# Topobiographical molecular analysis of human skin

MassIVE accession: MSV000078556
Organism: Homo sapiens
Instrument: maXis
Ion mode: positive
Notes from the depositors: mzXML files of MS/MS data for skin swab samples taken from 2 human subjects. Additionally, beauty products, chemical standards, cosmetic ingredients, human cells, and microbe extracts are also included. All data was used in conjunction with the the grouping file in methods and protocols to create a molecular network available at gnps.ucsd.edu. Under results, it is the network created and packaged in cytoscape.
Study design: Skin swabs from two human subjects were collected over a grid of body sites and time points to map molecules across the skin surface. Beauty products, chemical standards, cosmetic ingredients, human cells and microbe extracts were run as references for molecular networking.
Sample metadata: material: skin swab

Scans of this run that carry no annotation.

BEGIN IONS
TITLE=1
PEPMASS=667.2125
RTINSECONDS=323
665.2993 4
520.2554 4
507.2423 4
504.7565 5
484.3046 4
398.7068 5
356.0769 6
355.0800 14
354.0789 22
353.0800 100
351.1779 4
350.1578 5
314.3474 4
269.1540 4
267.0510 4
263.0245 4
243.1524 4
243.0500 4
185.1275 4
160.1090 4
131.0882 4
105.0320 6
END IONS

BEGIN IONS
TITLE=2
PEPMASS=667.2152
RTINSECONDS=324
665.4265 6
647.4297 4
509.2601 5
395.2515 5
385.2295 5
381.1314 5
372.0722 4
355.0767 15
354.0780 27
353.2039 5
353.0768 100
287.0827 6
283.0244 6
274.1215 4
231.0545 4
229.9829 5
193.9654 4
180.1087 4
172.1095 5
141.0851 4
139.0779 4
97.0652 5
END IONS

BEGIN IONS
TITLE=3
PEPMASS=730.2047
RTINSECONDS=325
693.4847 9
564.7454 11
528.1917 9
453.2506 13
435.0723 22
434.0760 100
419.1941 9
417.0724 13
416.0599 20
337.1032 17
283.0345 13
266.0619 9
264.9918 9
257.1441 9
248.0879 9
219.1123 10
179.0004 18
160.9899 16
159.9938 9
150.0629 16
149.0581 12
105.0349 10
END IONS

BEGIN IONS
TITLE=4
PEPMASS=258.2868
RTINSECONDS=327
256.2744 40
240.2703 83
239.1161 42
201.1834 40
187.1646 44
181.1561 40
179.1776 48
167.1431 44
164.0792 40
163.0763 100
161.0598 54
156.8851 40
139.1201 50
131.1026 48
125.0952 35
122.1057 44
121.1006 44
117.0905 50
109.1021 40
108.0899 40
103.0749 58
89.0595 44
END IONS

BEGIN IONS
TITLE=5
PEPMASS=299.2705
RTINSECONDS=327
284.2898 25
276.2589 15
275.2567 37
264.2383 7
258.2520 18
257.2461 100
253.2451 10
247.1713 8
245.2247 12
239.2393 17
237.2180 7
221.2279 10
213.1817 7
165.1653 8
163.1497 7
159.1219 8
153.1621 7
147.1127 8
142.1025 7
117.0900 8
111.1205 9
109.1022 32
END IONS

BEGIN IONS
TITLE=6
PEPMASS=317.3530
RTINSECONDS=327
264.2487 5
263.2336 7
253.2503 6
245.2319 13
235.2377 6
223.0530 7
219.2066 5
189.0871 5
167.1449 8
155.1146 6
153.0219 5
150.0627 20
149.1329 6
149.0590 100
144.0884 6
135.1173 6
128.0782 5
109.1031 7
106.0366 5
105.0667 6
105.0344 34
100.0873 7
END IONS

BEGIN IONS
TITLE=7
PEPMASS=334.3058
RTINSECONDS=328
332.3135 4
332.1870 3
299.2575 8
281.2477 8
262.2223 6
251.2357 3
245.2267 8
226.1966 3
211.1632 3
207.1769 4
185.1572 3
183.1311 3
179.1867 3
169.1142 3
150.0649 8
149.0595 100
139.1671 3
125.1320 3
106.0390 5
105.0333 18
97.1005 3
95.0795 3
END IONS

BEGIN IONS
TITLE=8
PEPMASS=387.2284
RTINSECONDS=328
369.2050 8
359.1850 11
288.9183 8
287.1064 8
255.2347 9
252.1187 9
238.1517 16
237.1488 58
230.1126 8
227.1285 8
193.1207 13
192.1090 16
191.1073 100
173.0970 22
157.0570 8
149.0237 10
147.0800 12
145.0633 11
135.0816 9
133.0623 12
127.1147 8
105.0733 8
END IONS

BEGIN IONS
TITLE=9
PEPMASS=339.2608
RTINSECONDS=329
337.2079 3
337.1952 4
337.1662 6
337.1038 100
291.0953 4
283.1516 4
282.2490 5
275.2567 3
274.1611 4
269.9472 5
265.1310 5
259.2110 5
245.1405 4
228.0303 5
226.0949 4
171.1770 5
154.0615 5
143.0853 5
141.9484 6
123.1191 5
END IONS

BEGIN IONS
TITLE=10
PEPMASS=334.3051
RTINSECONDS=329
332.3141 7
326.1737 6
313.6603 5
305.1692 4
299.2530 7
294.1119 4
225.1124 5
215.0698 4
207.1778 4
200.0234 5
197.0456 4
165.1212 6
161.1290 4
155.1102 4
153.0858 4
151.0667 5
150.0645 13
149.0588 100
131.0927 5
121.8949 4
106.0337 4
105.0332 36
END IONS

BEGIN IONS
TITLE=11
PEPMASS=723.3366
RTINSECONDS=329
646.3211 10
645.3304 12
465.3343 8
465.2528 8
415.2022 8
409.1991 19
393.2155 9
346.2122 7
345.2050 15
338.1103 37
337.2063 12
337.1016 100
336.2395 8
333.2083 11
309.2778 8
279.1977 7
235.0061 7
169.1049 9
141.1300 8
141.0686 8
117.0684 7
106.0758 7
END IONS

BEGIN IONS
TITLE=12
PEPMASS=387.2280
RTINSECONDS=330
387.2246 7
364.1721 7
305.1447 8
278.2217 7
275.1923 8
238.1516 10
237.1492 59
191.1063 100
183.1390 7
174.1002 11
173.0948 16
159.0716 7
155.0872 7
149.0416 7
147.0833 8
145.0612 9
136.0859 6
135.0800 18
129.0497 9
117.0697 10
108.0486 6
98.9844 6
END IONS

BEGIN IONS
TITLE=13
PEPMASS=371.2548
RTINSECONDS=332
369.3590 24
326.9066 20
326.0444 19
260.1401 19
235.1402 22
235.0579 20
227.1244 55
221.1566 20
209.1198 20
192.1257 21
190.1196 30
189.1120 100
171.1024 56
150.1384 20
143.1015 20
135.1152 25
128.1186 23
127.1124 48
125.0979 28
121.1007 25
104.0542 21
97.1024 19
END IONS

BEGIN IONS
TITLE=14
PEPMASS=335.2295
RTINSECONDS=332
333.1954 29
321.2568 55
255.2062 33
161.8824 33
151.0607 36
150.0625 100
149.0633 29
133.0903 36
123.1162 38
117.0727 43
105.0343 60
END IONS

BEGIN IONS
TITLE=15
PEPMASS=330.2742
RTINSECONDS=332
311.2144 7
304.9921 8
295.2263 7
277.2110 12
272.2124 8
265.9215 7
265.2573 7
259.1400 7
241.1981 7
207.0977 7
185.0193 7
165.0267 8
151.1169 7
150.0626 30
149.0605 100
145.1044 7
127.1124 7
121.0982 7
113.0951 13
107.0836 8
105.0345 13
98.9864 8
END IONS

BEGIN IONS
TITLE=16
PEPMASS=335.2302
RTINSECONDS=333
333.2012 65
332.0636 43
321.2614 93
300.2606 41
288.9520 43
225.0736 52
201.1666 57
195.0995 50
193.1217 46
151.0655 43
150.0659 100
149.0615 87
123.1173 61
106.0389 48
105.0361 93
END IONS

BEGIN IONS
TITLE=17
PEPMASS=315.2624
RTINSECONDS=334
299.2513 8
296.2958 9
295.2202 11
279.2352 42
263.2386 9
250.0205 8
245.2274 16
243.2090 11
189.1085 12
183.1713 9
173.1180 16
171.0962 13
161.1334 11
155.1424 9
153.1289 18
151.1119 18
150.0624 22
149.0600 100
141.1299 12
127.1118 20
125.0969 10
105.0321 24
END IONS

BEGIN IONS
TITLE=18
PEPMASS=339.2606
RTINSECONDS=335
337.2353 15
337.1840 4
337.1046 100
330.1063 6
322.1989 6
307.2321 5
299.2950 5
294.1493 5
286.2949 8
285.2328 6
277.9863 6
269.1147 6
265.2571 5
257.2559 5
245.0719 6
239.2397 5
223.1003 6
185.1327 5
153.1300 6
142.1095 6
END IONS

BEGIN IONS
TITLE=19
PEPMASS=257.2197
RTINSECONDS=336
222.1926 34
221.1884 47
211.2042 43
203.1783 76
173.1538 32
163.0751 100
159.1378 27
153.1243 31
139.1117 49
129.0903 28
123.1176 55
121.1010 63
117.0907 44
115.0507 31
111.1153 78
109.1024 37
107.0897 49
103.0753 58
101.0623 33
97.0965 26
97.0667 69
95.0861 44
END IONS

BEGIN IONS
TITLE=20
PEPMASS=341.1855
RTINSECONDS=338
326.1388 9
325.1389 23
307.2740 7
282.0986 6
281.1244 6
192.1122 11
191.1061 100
173.0963 16
163.0766 9
162.1000 7
161.1193 6
161.0945 6
159.0783 9
151.0777 6
147.0827 6
135.0796 14
133.0622 17
117.0727 6
115.0529 6
107.0488 8
106.0696 6
105.0694 10
END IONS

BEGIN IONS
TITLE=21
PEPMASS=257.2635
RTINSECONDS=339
237.2246 100
220.2173 43
219.2064 38
216.1295 25
201.1808 27
201.0560 32
187.1737 23
177.1654 46
172.1773 30
167.1434 27
163.0727 42
145.1283 28
143.0711 25
135.1182 23
134.0710 33
131.1178 35
123.0809 31
121.1038 28
121.0250 26
117.0901 26
99.0834 30
95.0853 23
END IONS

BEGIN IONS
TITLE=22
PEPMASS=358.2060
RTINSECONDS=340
356.3590 14
341.1058 9
305.2421 8
281.1497 13
251.0970 8
250.1307 8
232.0983 9
222.1008 9
210.1330 8
197.1293 8
193.0168 10
192.1112 20
191.1071 100
167.0711 9
163.0761 53
161.0968 15
133.1013 8
127.1124 8
117.0663 9
116.0595 10
107.0501 21
105.0365 17
END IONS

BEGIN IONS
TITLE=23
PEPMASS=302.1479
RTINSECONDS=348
285.2843 11
285.1723 4
285.1425 4
279.1015 4
263.1600 4
259.2495 8
253.1934 4
221.2010 5
164.0779 17
163.1168 4
163.0749 100
151.0045 4
113.0597 4
106.0371 3
105.0334 25
END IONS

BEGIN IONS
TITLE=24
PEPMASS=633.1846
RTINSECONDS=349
631.4385 10
630.9456 11
630.4183 6
553.2901 5
449.2386 6
381.3917 6
367.0744 7
365.1295 11
350.0616 8
349.0605 62
331.2166 6
328.0849 6
327.0808 6
309.0892 5
308.1006 29
307.0952 100
229.1035 5
227.2010 10
213.1324 5
163.0711 6
155.1419 5
105.0337 5
END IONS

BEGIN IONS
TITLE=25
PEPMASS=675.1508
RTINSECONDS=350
669.8980 4
666.9213 3
657.4263 5
508.7086 3
368.0819 3
367.0723 7
365.1327 4
351.0604 4
350.0645 20
349.1972 4
349.0604 100
328.0815 11
327.0735 4
321.9469 4
305.1624 3
235.1098 3
227.2002 5
210.0754 3
177.1124 3
171.1016 3
148.0458 3
115.0785 3
END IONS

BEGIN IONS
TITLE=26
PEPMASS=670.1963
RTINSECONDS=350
667.5511 8
439.3735 6
425.3061 5
369.2551 5
349.0616 20
344.1064 7
329.0843 8
328.0823 35
327.0777 100
300.9157 5
278.1556 5
274.1710 5
252.0463 10
251.0466 13
233.0368 29
228.0844 11
215.0229 14
171.0877 6
162.0520 6
153.0686 9
152.0667 7
133.0876 5
END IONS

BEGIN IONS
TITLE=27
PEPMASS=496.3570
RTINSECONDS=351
489.8685 21
488.9185 27
487.8678 23
479.3322 24
478.3346 48
421.0525 24
390.8143 23
368.8006 22
324.7785 19
303.2551 22
285.2815 19
280.7488 21
268.2448 24
267.1225 20
239.2341 19
226.0292 19
211.8774 21
184.0729 90
125.0010 100
119.0103 20
116.1110 23
104.1054 63
END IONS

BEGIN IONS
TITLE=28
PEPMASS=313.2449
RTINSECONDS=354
293.2193 40
281.2079 40
279.2241 38
271.1310 50
267.9713 42
255.2316 50
252.1567 60
149.0598 100
141.0946 44
111.0807 58
106.0389 44
105.0339 33
END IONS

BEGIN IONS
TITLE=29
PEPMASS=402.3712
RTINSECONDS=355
365.1419 19
359.1700 10
351.2525 11
339.8182 10
323.2217 10
308.3311 10
301.1813 12
297.2847 11
284.2671 22
283.2644 100
263.1374 11
257.1792 10
223.1718 10
212.1553 10
189.1063 10
183.0235 10
161.1320 10
141.0663 13
99.0794 10
95.0814 12
END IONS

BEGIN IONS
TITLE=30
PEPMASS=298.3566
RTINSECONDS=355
276.2657 11
275.2581 25
267.9453 8
263.1890 7
258.2544 31
257.2484 100
240.2402 11
239.2369 19
195.1746 8
186.2220 7
180.0020 8
174.1631 8
168.1574 7
163.1447 11
149.1340 13
135.1136 7
133.0967 7
117.0921 7
107.0857 8
103.0772 12
101.0590 13
95.0855 8
END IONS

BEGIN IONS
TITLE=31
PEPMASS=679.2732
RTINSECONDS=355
677.4401 10
677.3297 8
655.9641 7
505.2481 7
441.2159 7
366.1444 25
365.1358 76
353.2089 7
341.2397 10
339.1063 8
338.1082 17
337.1993 7
337.1062 100
324.3200 7
318.2156 8
299.0562 7
269.1671 7
247.0838 8
231.1029 7
196.1285 8
105.0296 7
91.0538 7
END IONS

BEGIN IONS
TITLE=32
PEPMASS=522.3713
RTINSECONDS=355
506.2944 7
504.3726 7
504.3306 7
498.5802 7
489.4946 7
486.3194 8
366.1518 8
362.6601 9
354.1505 7
349.1912 8
339.2826 7
297.1853 8
285.2633 7
275.2617 8
237.1568 8
185.1951 8
185.0702 13
184.0724 100
137.0945 7
111.0472 8
109.0284 8
104.1070 6
END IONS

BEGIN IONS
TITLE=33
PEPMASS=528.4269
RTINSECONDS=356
523.3822 12
513.3997 7
512.3857 29
511.3813 100
467.3695 7
432.3215 5
371.2269 17
370.0891 7
327.2051 6
316.7632 5
274.2393 8
273.2429 15
240.0836 5
229.2157 19
227.1293 8
221.1348 10
201.1442 5
185.1878 8
185.1221 6
177.1106 13
133.0871 15
105.0320 5
END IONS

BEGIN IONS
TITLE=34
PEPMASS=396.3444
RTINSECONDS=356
394.3038 6
390.2132 7
381.3101 7
380.3095 52
379.3597 8
379.3042 100
373.7502 8
353.9218 7
335.2808 7
296.3017 9
273.2404 7
239.1516 33
229.2137 13
221.1359 7
195.1276 13
185.1901 5
177.1118 16
171.1042 7
133.0875 11
131.0694 7
END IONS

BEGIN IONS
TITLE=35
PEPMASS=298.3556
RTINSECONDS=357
277.2643 10
275.2587 16
269.9701 5
258.2504 20
257.2478 100
239.2679 7
239.2377 12
233.2113 5
227.0616 5
220.2174 6
219.2160 7
193.1246 6
191.1761 6
186.1921 6
177.1581 5
165.1238 5
149.1170 6
141.1678 7
131.0905 5
117.0921 7
103.0770 10
95.0847 6
END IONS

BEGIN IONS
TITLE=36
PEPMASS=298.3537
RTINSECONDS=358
283.3155 10
281.1011 12
279.2309 9
276.2627 10
275.2571 62
274.0656 10
263.2357 11
258.2503 44
257.2461 100
245.2243 15
240.2423 16
234.2234 10
202.9839 10
198.0879 11
191.1788 10
177.1671 16
167.1445 9
157.1292 9
140.1162 9
139.1530 9
109.1000 9
95.0855 10
END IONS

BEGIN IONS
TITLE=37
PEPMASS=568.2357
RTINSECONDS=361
566.3214 5
565.3495 5
553.3313 8
469.2711 4
385.1554 5
385.1242 4
383.2614 3
343.1056 3
342.1043 7
341.1017 45
239.2331 4
235.1677 3
221.1359 4
203.1013 3
194.0894 6
193.2158 3
193.0857 46
155.1022 3
150.0626 16
149.0595 100
106.0342 7
105.0333 22
END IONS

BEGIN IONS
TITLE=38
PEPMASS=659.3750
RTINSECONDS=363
471.2588 7
439.3193 8
394.1071 8
371.1177 7
367.1330 10
366.1388 11
365.1354 100
363.2017 6
363.0805 7
323.0716 7
317.2067 18
310.2367 8
305.1207 6
286.0597 7
221.0768 6
209.1572 7
171.1172 6
163.0750 7
149.1000 7
142.0740 7
125.0608 7
105.0381 7
END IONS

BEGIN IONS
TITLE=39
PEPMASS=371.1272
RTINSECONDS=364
369.3427 9
369.1216 9
357.0479 11
354.3362 7
353.2776 7
341.1241 7
313.0537 10
311.1021 9
310.3091 10
310.0889 7
284.2637 10
283.2635 34
257.0133 8
251.0182 7
240.0065 9
206.9960 7
206.9562 7
165.0011 7
164.0804 18
163.0756 99
106.0368 7
105.0332 100
END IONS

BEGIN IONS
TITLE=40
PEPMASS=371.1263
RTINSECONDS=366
369.1435 12
368.2362 9
368.1429 9
353.2673 19
311.0951 10
309.0902 9
295.0502 11
283.2638 16
273.2039 8
272.0024 8
235.2103 8
209.0184 10
165.1595 8
164.9913 8
164.0824 23
163.0768 94
163.0075 10
137.0595 8
132.9706 10
106.0374 36
105.0337 100
91.0519 9
END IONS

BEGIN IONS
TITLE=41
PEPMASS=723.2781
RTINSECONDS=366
721.4152 4
633.3044 3
555.9117 3
488.3029 4
414.0707 5
397.2311 3
384.1125 7
383.1096 14
382.1147 23
381.1107 100
379.1502 5
365.1462 4
362.1300 4
340.0050 5
317.1453 3
309.2847 3
304.1211 3
283.1716 3
167.1071 3
163.1420 3
163.0702 3
145.1019 4
END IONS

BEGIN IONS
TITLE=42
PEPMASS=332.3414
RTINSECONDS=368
309.0573 32
279.1111 37
240.2670 100
239.0955 39
169.1254 32
163.0697 47
149.0571 37
135.1181 32
END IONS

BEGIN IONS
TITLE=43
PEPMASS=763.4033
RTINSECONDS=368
761.3541 2
439.2230 2
437.0876 6
436.0898 4
435.0807 3
424.2975 2
423.2432 3
423.1132 2
422.2316 22
421.2324 100
399.2402 2
387.2336 2
365.1362 23
322.1447 2
321.1445 4
252.0586 2
221.0566 4
205.1223 2
197.0124 3
163.0734 3
146.9822 8
101.0542 2
END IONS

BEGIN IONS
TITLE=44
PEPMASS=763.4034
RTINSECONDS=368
423.2356 6
422.2363 28
421.2324 100
366.1422 3
365.1367 18
321.1451 5
241.1751 2
221.0559 4
163.0748 2
146.9798 3
END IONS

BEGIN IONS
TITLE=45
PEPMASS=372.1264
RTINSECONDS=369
370.1125 88
366.6956 7
327.1185 10
319.0617 7
314.0623 7
310.3204 9
309.0927 8
299.2691 9
293.0284 7
283.2677 7
247.1492 8
190.9918 7
189.0241 8
179.0043 7
176.9870 7
167.0736 8
164.0772 13
163.0754 70
160.9780 7
126.9823 7
107.0403 7
105.0333 100
END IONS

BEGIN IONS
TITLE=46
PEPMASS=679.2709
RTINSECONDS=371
671.9703 10
645.4807 9
643.4044 9
567.2001 8
535.7303 10
490.3216 10
486.2447 9
464.3697 10
421.2481 8
366.1392 58
365.1359 100
353.2375 8
338.1084 18
337.8930 9
337.1048 46
321.1303 8
312.1831 8
237.1138 8
227.1634 8
189.1636 9
163.0786 8
107.0959 8
END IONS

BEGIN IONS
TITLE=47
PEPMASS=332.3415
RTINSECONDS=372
305.2802 25
289.1817 20
277.2211 21
268.8571 20
240.2687 52
235.1645 20
188.1286 22
149.0595 100
149.0252 24
105.0335 40
99.0516 23
94.0701 20
91.0539 20
END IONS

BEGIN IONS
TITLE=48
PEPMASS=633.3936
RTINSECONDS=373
630.9247 10
613.3404 9
601.6434 11
595.4271 10
561.3576 10
488.2016 9
484.2472 9
398.2618 10
337.2004 12
337.1320 21
336.1306 63
335.1755 11
335.1257 100
321.2384 24
291.1188 10
267.1677 9
239.2676 9
217.1096 10
205.1622 11
174.1393 10
121.1103 11
91.0518 9
END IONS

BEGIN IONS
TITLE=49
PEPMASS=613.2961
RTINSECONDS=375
430.3952 7
383.3195 8
369.3846 7
337.2347 7
337.1047 47
336.1244 26
335.2168 7
335.1248 100
335.0555 7
326.0801 8
311.1826 7
311.0879 7
301.1391 26
293.2429 7
269.0951 7
259.1052 7
243.2328 7
221.9584 7
189.1116 7
179.0003 6
175.1062 6
133.0840 9
END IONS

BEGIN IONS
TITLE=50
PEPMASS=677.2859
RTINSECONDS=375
675.5024 14
675.3984 10
674.5005 24
657.4732 12
416.2153 8
366.1401 18
365.1355 100
338.1082 10
337.1065 11
335.1268 11
331.8316 8
309.1937 7
291.1969 7
243.2297 10
236.0739 8
231.8862 7
227.1333 8
223.1537 8
215.1396 7
155.1788 7
145.0229 7
121.0621 8
END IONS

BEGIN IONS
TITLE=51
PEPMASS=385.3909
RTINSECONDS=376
383.3399 5
383.2728 8
368.2888 9
347.1727 9
337.2353 8
326.3284 5
325.3258 21
324.3267 100
319.1452 10
277.0820 8
255.1043 9
254.0987 8
240.0864 8
184.0684 8
157.1017 8
141.9655 8
121.0993 8
109.1021 5
END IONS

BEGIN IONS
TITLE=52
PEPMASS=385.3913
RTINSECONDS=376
383.2378 3
353.1849 3
350.2877 3
349.2206 4
348.2515 4
346.8949 3
339.3123 3
331.0859 3
325.3308 18
324.3258 100
309.0573 3
306.1736 3
301.1327 4
291.1969 3
200.1583 3
130.0476 3
129.0605 7
125.0896 3
114.1334 4
114.1037 3
111.0435 4
109.1030 4
END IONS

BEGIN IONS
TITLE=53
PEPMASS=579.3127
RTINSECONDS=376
579.3122 28
576.9362 8
576.4421 12
576.3212 7
569.4138 9
568.9264 12
568.4254 14
567.9230 12
470.8700 7
409.1232 7
405.3317 18
380.7974 7
351.2186 7
338.7851 7
337.1988 7
303.1488 10
302.1446 30
301.1420 100
281.1643 7
267.1580 7
195.1328 8
149.0610 7
END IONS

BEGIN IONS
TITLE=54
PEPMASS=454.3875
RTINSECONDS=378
438.3515 43
437.3455 100
287.2585 16
284.1775 13
283.1741 24
266.1646 8
265.2442 8
251.0433 8
244.2416 14
243.2293 20
241.2122 13
239.2316 8
239.1525 12
222.1412 8
221.1407 17
177.1104 27
165.0930 8
155.1834 8
153.0424 10
133.0858 30
130.0930 8
97.1004 8
END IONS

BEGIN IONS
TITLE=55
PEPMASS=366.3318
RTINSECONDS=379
349.2955 100
324.2088 22
305.2872 18
301.1431 29
285.2698 18
243.2333 20
243.0971 50
239.1693 20
213.0481 20
211.1313 20
196.1244 19
195.1215 100
178.0042 20
177.1114 18
156.1885 21
155.1819 22
138.0992 18
133.0856 38
113.1352 27
111.0848 23
107.0691 18
105.0360 26
END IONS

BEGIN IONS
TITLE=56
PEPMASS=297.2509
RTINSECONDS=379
279.2326 27
275.2555 18
258.2503 24
257.2473 100
251.2391 10
249.2196 5
239.2371 25
215.9220 6
196.0755 5
177.1658 6
173.1360 5
169.1255 6
161.1363 6
159.1362 8
155.1778 6
135.1152 7
132.0848 6
125.0974 9
124.1176 6
123.1164 9
121.0979 8
95.0853 6
END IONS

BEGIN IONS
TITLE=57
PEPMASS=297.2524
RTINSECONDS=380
280.2323 27
279.2321 67
275.2589 35
258.2515 17
257.2470 100
251.2373 15
239.2383 18
233.2307 11
210.1530 9
209.1592 15
195.1340 17
170.1260 20
169.1227 87
155.1439 18
153.1277 12
127.1119 32
125.1318 12
123.1157 31
119.0873 11
109.1003 29
105.0698 9
95.0855 12
END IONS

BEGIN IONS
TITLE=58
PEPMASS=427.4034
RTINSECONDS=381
425.8377 3
425.3111 2
411.2130 2
369.1689 2
328.3098 3
327.3414 3
326.3294 4
325.3282 35
324.3264 100
321.1587 3
235.2071 2
233.1177 6
179.0269 2
141.1701 2
119.0124 2
118.1248 2
110.9759 2
103.0486 3
END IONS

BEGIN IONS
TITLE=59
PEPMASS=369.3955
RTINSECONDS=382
367.2174 36
367.1393 67
361.6835 40
328.9549 38
326.3510 44
325.3235 47
324.3283 64
301.1051 36
294.8589 36
285.2831 38
233.2232 42
227.1280 100
216.1849 45
196.0837 36
190.0231 38
189.0951 45
161.1293 40
153.0931 47
135.1181 35
133.1035 47
116.1130 45
116.0637 35
END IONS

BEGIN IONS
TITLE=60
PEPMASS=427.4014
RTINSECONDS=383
425.3221 7
425.2196 3
424.8229 4
374.2997 3
336.7317 4
326.3330 8
325.3288 29
324.3262 100
321.1730 4
317.2903 4
251.1945 3
239.2278 3
220.1287 3
215.9219 3
213.0858 3
211.1342 3
195.1078 3
191.1457 3
170.9740 4
119.0883 3
118.1226 3
111.1183 3
END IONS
